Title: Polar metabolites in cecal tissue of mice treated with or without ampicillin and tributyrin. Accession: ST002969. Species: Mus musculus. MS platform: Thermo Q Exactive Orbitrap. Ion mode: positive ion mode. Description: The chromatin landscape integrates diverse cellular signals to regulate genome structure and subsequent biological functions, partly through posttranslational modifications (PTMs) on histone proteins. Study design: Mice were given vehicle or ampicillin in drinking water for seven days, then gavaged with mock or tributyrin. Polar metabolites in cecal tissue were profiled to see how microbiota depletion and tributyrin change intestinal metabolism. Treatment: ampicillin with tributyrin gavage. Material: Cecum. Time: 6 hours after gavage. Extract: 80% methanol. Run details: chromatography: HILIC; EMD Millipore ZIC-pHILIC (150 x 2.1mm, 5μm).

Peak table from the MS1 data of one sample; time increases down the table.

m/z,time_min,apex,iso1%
247.107,7.39,1.5e5,-
110.060,7.39,1.2e5,-
116.073,7.39,1.1e5,-
186.076,7.39,7.8e4,-
350.117,7.39,7.2e4,-
503.118,7.40,2.5e5,28
72.974,7.42,5.6e5,-
118.122,7.42,1.9e5,-
114.106,7.42,1.0e5,-
310.166,7.42,8.3e4,-
544.312,7.43,6.7e4,31
228.122,7.46,1.5e5,-
352.198,7.46,8.7e4,-
597.287,7.46,1.2e5,31
114.091,7.49,3.3e5,-
325.154,7.49,2.6e5,-
136.048,7.49,2.2e5,-
143.081,7.49,2.2e5,-
152.022,7.49,1.1e5,-
351.017,7.49,1.1e5,-
114.027,7.49,9.6e4,-
86.071,7.49,9.3e4,-
122.043,7.49,9.0e4,-
171.149,7.49,8.3e4,-
307.143,7.49,7.6e4,-
155.093,7.49,7.4e4,-
277.118,7.49,5.7e4,-
507.113,7.49,1.2e5,28
193.088,7.52,5.2e5,-
192.091,7.52,1.4e5,-
127.086,7.52,9.1e4,-
112.039,7.52,7.7e4,-
114.106,7.52,7.6e4,-
229.118,7.52,7.3e4,-
632.172,7.52,1.8e5,32
589.246,7.52,7.2e4,28
83.085,7.55,1.1e5,-
145.134,7.55,8.4e4,-
238.253,7.55,7.1e4,-
541.095,7.56,8.7e4,26
